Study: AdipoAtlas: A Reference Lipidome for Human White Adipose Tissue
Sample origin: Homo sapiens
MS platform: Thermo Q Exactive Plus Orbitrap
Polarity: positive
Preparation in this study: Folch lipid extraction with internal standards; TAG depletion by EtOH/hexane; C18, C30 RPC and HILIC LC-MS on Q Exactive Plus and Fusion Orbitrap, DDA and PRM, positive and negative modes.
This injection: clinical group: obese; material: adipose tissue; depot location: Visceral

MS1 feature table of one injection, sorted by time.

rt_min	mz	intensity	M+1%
3.83	220.935	7.5e5	-
3.83	264.253	7.3e5	-
3.83	437.374	6.3e5	32
3.85	247.227	2.0e6	17
3.86	291.253	7.9e5	19
3.87	308.279	1.0e6	-
3.89	323.222	1.1e6	-
3.89	313.143	7.6e5	-
3.91	289.216	1.1e6	21
3.92	286.238	7.9e5	23
3.94	102.092	3.0e6	-
3.96	214.094	7.7e5	-
3.97	305.211	1.7e6	-
3.98	268.263	5.9e6	-
3.98	269.247	1.6e6	18
4.01	269.267	1.0e6	11
4.01	588.718	6.3e5	-
4.03	559.032	1.2e6	-
4.03	588.382	7.8e5	-
4.03	214.084	7.8e5	-
4.05	544.357	1.3e6	-
4.05	214.095	6.5e5	-
4.07	121.029	9.1e5	-
4.07	251.201	6.5e5	-
4.08	573.708	1.1e6	-
4.08	279.232	1.9e6	19
4.08	544.692	1.1e6	-
4.08	763.994	9.6e5	-
4.08	786.007	5.9e5	-
4.09	719.466	1.8e6	-
4.09	741.980	1.3e6	-
4.09	654.430	6.0e5	-
4.10	697.453	2.3e6	-
4.10	279.150	1.1e6	-
4.10	149.020	8.7e5	-
4.11	209.081	3.2e6	-
4.11	223.096	1.7e6	15
4.11	559.367	1.0e6	-
4.12	763.492	1.3e6	44
4.12	785.505	9.4e5	35
4.13	344.222	7.4e5	23
4.13	545.026	6.2e5	53
4.14	121.029	1.8e6	-
4.14	719.967	1.7e6	45
4.14	741.479	1.5e6	-
4.14	342.167	8.2e5	26
4.14	676.443	8.0e5	-
4.14	253.143	6.4e5	-
4.14	209.081	4.2e6	12
4.14	118.065	2.2e6	-
4.14	259.190	1.6e6	-
4.14	530.016	1.3e6	-
4.14	103.956	1.1e6	-
4.14	500.331	6.3e5	-
4.15	191.070	3.4e6	11
4.15	190.050	2.3e6	-
4.15	279.167	1.7e6	-
4.15	697.954	1.6e6	53
4.15	653.928	1.4e6	-
4.15	574.042	9.9e5	-
4.15	330.264	9.6e5	19
4.16	675.440	2.4e6	66
4.16	281.166	2.4e6	7
4.16	102.092	2.4e6	-
4.16	167.034	1.6e6	-
4.16	325.220	1.4e6	11
4.18	579.293	3.1e6	36
4.18	609.400	1.7e6	-
4.18	631.915	1.5e6	-
4.18	515.006	1.1e6	74
4.18	500.665	8.3e5	-
4.19	653.427	2.1e6	-
4.19	529.682	1.3e6	-
4.20	273.185	2.8e6	21
4.20	468.308	1.3e6	29
4.20	295.227	7.1e5	21
4.21	381.367	3.1e6	23
4.21	265.143	1.1e6	18
4.21	565.374	9.2e5	29
4.21	326.233	7.2e5	-
4.21	631.414	1.8e6	-
4.21	125.986	1.5e6	-
4.21	543.863	5.9e5	-
4.22	609.902	1.1e6	46
4.24	303.232	8.5e5	-
4.25	587.387	1.4e6	58
4.26	543.361	7.3e5	-
4.26	214.084	7.1e5	-
4.26	565.876	6.7e5	-
4.27	114.092	1.2e6	-
4.28	214.095	7.5e5	-
4.29	114.092	1.1e6	-
4.29	521.348	6.3e5	-
4.31	286.238	7.0e5	19
4.34	399.251	1.5e6	20
4.40	102.092	3.3e6	-
4.43	338.230	1.2e6	21
4.43	316.248	1.0e6	19
4.43	214.094	6.7e5	-
4.43	248.230	6.4e5	-
4.44	308.279	9.2e5	20
4.46	247.227	4.4e6	-
4.48	264.253	1.5e6	16
4.49	118.065	2.2e6	-
4.49	291.253	7.4e5	-
4.54	104.107	1.2e6	-
4.57	214.095	6.9e5	9
4.59	283.149	1.7e6	13
4.59	352.246	1.2e6	-
4.59	214.084	7.1e5	-
4.59	498.400	6.1e5	28
4.59	398.326	6.1e5	-
4.60	494.324	5.1e6	-
4.60	310.238	4.5e6	19
4.60	330.264	2.1e6	20
4.60	130.086	7.1e5	-
4.61	303.232	2.3e6	22
4.61	107.050	8.1e5	11
4.64	454.374	7.4e5	-
4.65	495.327	1.4e6	-
4.65	410.348	9.7e5	22
4.66	100.076	5.9e6	-
4.66	366.321	7.7e5	-
4.70	295.173	6.9e5	20
4.72	100.076	5.6e6	-
4.73	534.356	9.3e5	60
4.73	297.242	7.0e5	24
4.73	556.369	6.4e5	-
4.74	512.343	1.4e6	55
4.76	329.211	1.7e6	23
4.77	490.330	2.0e6	53
4.77	114.092	1.0e6	-
4.78	468.317	2.3e6	51
4.78	214.084	7.7e5	-
4.79	446.304	2.1e6	55
4.80	214.095	8.3e5	-
4.80	269.190	6.3e5	24
4.82	424.290	1.2e6	16
4.82	568.340	7.0e5	37
4.82	383.070	6.0e5	23
4.83	830.547	6.9e5	49
4.84	301.216	1.7e6	-
4.84	214.084	7.9e5	-
4.84	341.211	6.8e5	-
4.85	786.521	1.0e6	49
4.85	172.115	6.9e5	-
4.85	424.792	6.5e5	31
4.85	492.346	6.4e5	53
4.87	323.219	6.2e5	-
4.88	470.333	1.0e6	56
4.89	742.494	1.0e6	42
4.89	698.468	9.2e5	41
4.89	419.316	6.6e5	38
4.91	102.092	2.1e6	-
4.91	654.442	8.2e5	40
4.91	448.319	1.4e6	62
4.93	426.808	6.2e5	31
4.96	426.306	1.3e6	-
4.96	114.092	1.0e6	-
4.97	790.552	6.8e5	50
4.97	149.023	1.9e6	-
4.98	102.092	2.8e6	-
4.98	404.293	8.5e5	12
4.99	114.092	1.0e6	-
5.00	746.526	1.1e6	49
5.01	214.084	5.8e5	-
5.02	332.331	2.6e6	22
5.03	544.340	4.4e6	-
5.03	702.499	1.2e6	-
5.04	658.473	1.2e6	-
5.05	545.343	1.3e6	19
5.06	214.084	8.1e5	-
5.08	452.322	8.2e5	23
5.08	408.295	6.6e5	-
5.08	512.416	6.1e5	33
5.08	502.293	5.8e5	37
5.09	614.447	1.4e6	33
5.09	424.342	8.0e5	-
5.13	570.421	1.6e6	30
5.15	125.986	1.4e6	-
5.16	526.395	2.0e6	30
5.16	372.274	9.1e5	-
5.16	468.389	6.9e5	-
5.18	214.084	6.2e5	-
5.19	102.092	3.4e6	-
5.19	403.232	3.3e6	24
5.19	425.214	2.1e6	-
5.19	542.322	1.3e6	-
5.20	214.085	7.2e5	-
5.21	482.369	2.9e6	27
5.22	104.107	4.9e6	6
5.22	438.342	4.2e6	24
5.22	482.324	2.1e6	27
5.22	219.174	1.1e6	15
5.22	114.092	1.1e6	-
5.22	424.363	7.5e5	24
5.23	297.242	6.1e5	25
5.24	394.316	4.6e6	20
5.27	350.290	4.4e6	19
5.27	333.263	1.9e6	18
5.27	377.290	1.0e6	-
5.27	358.259	7.1e5	-
5.28	227.200	2.9e6	16
5.29	289.237	2.7e6	17
5.29	125.986	1.2e6	-
5.29	214.095	8.3e5	-
5.31	311.219	2.5e6	-
5.31	306.264	1.1e6	23
5.35	272.258	1.0e6	18
5.35	228.232	6.2e5	-
5.35	107.050	6.0e5	-
5.36	324.253	2.1e6	23
5.36	214.095	7.0e5	-
5.38	100.076	5.7e6	-
5.38	288.922	1.2e6	-
5.41	414.321	6.5e5	33
5.42	214.084	8.3e5	-
5.42	271.206	1.3e6	21
5.43	261.242	2.2e6	16
5.43	278.269	9.2e5	16
5.44	394.256	6.1e5	-
5.45	214.084	9.6e5	-
5.48	100.076	5.6e6	-
5.49	372.274	1.9e6	21
5.49	172.097	1.1e6	9
5.49	370.295	1.0e6	-
5.49	326.269	7.9e5	20
5.53	125.986	1.3e6	-
5.60	711.468	7.0e5	-
5.60	733.481	6.5e5	44
5.61	100.076	5.9e6	-
5.63	350.267	2.8e6	21
5.63	310.274	2.2e6	19
5.63	755.495	6.3e5	81
5.63	164.921	6.2e5	-
5.63	733.983	6.1e5	-
5.64	284.331	6.0e5	17
5.64	711.970	5.8e5	48
5.65	214.095	8.0e5	-
5.65	214.085	7.8e5	-
5.65	121.966	6.7e5	-
5.66	103.956	1.3e6	-
5.66	214.084	7.4e5	-
5.67	226.951	1.3e6	-
5.68	689.455	7.5e5	-
5.68	141.000	3.1e6	-
5.68	220.935	8.2e5	-
5.69	667.442	7.2e5	-
5.72	689.957	6.5e5	-
5.74	100.076	5.1e6	-
5.74	326.378	2.2e6	23
5.74	228.232	1.0e6	14
5.75	214.095	7.9e5	-
5.75	645.429	6.5e5	30
5.79	311.294	7.8e5	-
5.80	510.364	5.9e5	29
5.81	586.309	7.6e5	-
5.82	104.107	3.8e6	-
5.82	304.300	6.2e5	-
5.83	298.347	5.4e6	21
5.83	546.355	1.5e6	-
5.85	214.084	7.8e5	-
5.85	171.149	6.3e5	-
5.88	184.073	1.6e6	-
5.88	114.092	1.1e6	-
5.88	214.085	6.9e5	-
5.89	518.322	4.2e6	26
5.89	149.023	1.4e6	-
5.89	466.338	8.1e5	28
5.89	526.432	6.3e5	-
5.92	214.085	8.3e5	-
5.93	100.076	6.0e6	-
5.93	114.092	1.1e6	-
5.93	399.272	6.4e5	21
5.93	454.293	1.1e6	28
5.95	199.189	1.5e6	-
5.96	317.248	6.6e5	26
5.97	114.092	1.2e6	-
5.97	438.379	1.0e6	-
5.98	102.092	2.9e6	-
5.99	314.305	6.0e5	-
5.99	214.084	5.8e5	-
6.00	125.986	1.3e6	-
6.00	149.023	1.4e6	-
6.00	422.311	1.3e6	19
6.00	394.353	9.8e5	-
6.01	146.980	4.3e6	-
6.01	482.405	8.4e5	-
6.04	214.084	7.1e5	-
6.04	105.954	5.8e5	-
6.05	289.253	1.3e6	23
6.05	329.245	6.7e5	26
6.08	400.342	2.5e6	28
6.08	228.232	1.2e6	-
6.09	375.251	3.2e6	25
6.09	125.986	1.2e6	-
6.10	391.224	8.7e5	24
6.10	370.295	8.4e5	24
6.10	353.269	6.4e5	27
6.11	104.107	4.9e6	-
6.12	378.285	1.3e6	22
6.12	125.986	1.2e6	-
6.12	220.935	7.7e5	-
6.13	149.023	1.4e6	-
6.13	402.358	7.2e5	-
6.16	350.326	1.1e6	-
6.17	125.986	1.3e6	-
6.17	551.381	1.2e6	27
6.18	544.337	1.3e6	32
6.18	556.442	6.6e5	-
6.19	275.258	7.5e5	19
6.19	273.221	6.2e5	23
6.20	118.065	2.0e6	-
6.21	212.074	1.6e6	-
6.21	512.416	1.0e6	-
6.21	372.347	7.6e5	28
6.23	496.358	1.5e6	23
6.23	333.300	6.3e5	29
6.24	118.065	2.1e6	-
6.24	526.304	6.4e5	52
6.25	496.320	1.7e6	22
6.25	515.313	8.6e5	58
6.25	576.280	6.7e5	-
6.25	496.313	6.2e5	-
6.25	306.300	1.3e6	-
6.26	102.092	2.7e6	-
6.26	289.274	1.6e6	-
6.27	534.296	5.1e6	26
6.27	184.073	2.5e6	5
6.27	468.390	1.6e6	26
6.27	991.672	1.5e6	47
6.27	149.023	1.3e6	-
6.27	124.083	6.9e5	-
6.27	766.489	6.1e5	55
6.28	586.309	3.7e6	31
6.28	654.296	6.5e5	28
6.29	1013.654	2.4e6	53
6.29	334.259	9.8e5	-
6.30	765.988	7.3e5	-
6.30	580.292	7.0e5	-
6.31	159.011	7.0e5	-
6.31	184.073	2.0e6	-
6.31	480.308	7.4e5	-
6.32	216.085	6.1e6	-
6.32	141.000	3.3e6	-
6.32	526.359	8.5e5	21
6.34	330.300	2.3e6	20
6.34	118.065	2.2e6	-
6.34	424.363	2.1e6	24
6.35	426.358	3.6e6	26
6.35	102.092	2.7e6	-
6.35	380.337	2.5e6	24
6.35	105.111	1.4e6	-
6.37	504.345	1.1e6	51
6.38	141.000	2.9e6	-
6.38	324.290	5.9e5	-
6.38	482.332	1.1e6	55
6.38	363.310	7.4e5	-
6.39	352.282	1.1e6	24
6.41	454.293	5.1e6	24
6.41	336.326	7.5e5	24
6.42	410.267	1.2e6	-
6.42	114.092	1.2e6	-
6.42	476.275	7.7e5	-
6.43	336.311	3.7e6	18
6.43	102.092	2.5e6	-
6.43	319.284	2.3e6	-
6.43	149.023	1.4e6	-
6.43	460.319	1.2e6	44
6.44	118.065	2.2e6	-
6.44	379.238	8.3e5	27
6.45	438.306	7.3e5	50
6.46	292.285	3.1e6	16
6.46	325.235	2.6e6	19
6.47	275.258	5.8e6	17
6.47	214.095	7.4e5	-
6.48	125.986	1.2e6	-
6.49	141.000	2.9e6	-
6.50	103.956	1.1e6	-
6.50	214.084	8.5e5	-
6.50	159.011	7.3e5	-
6.51	149.023	1.4e6	-
6.51	462.335	6.7e5	59
6.51	102.092	2.5e6	-
6.51	567.355	9.8e5	27
6.51	550.375	6.3e5	-
6.52	528.393	3.2e6	-
6.52	619.369	9.7e5	33
6.52	439.303	6.3e5	-
6.54	358.295	8.2e5	-
6.55	531.406	2.3e6	-
6.56	146.980	4.4e6	-
6.57	121.966	6.2e5	-
6.58	159.011	6.3e5	-
6.59	141.000	3.0e6	-
6.60	548.301	1.1e6	43
6.60	367.245	7.9e5	-
6.60	560.311	7.9e5	33
6.60	184.073	7.3e5	-
6.60	440.322	7.2e5	-
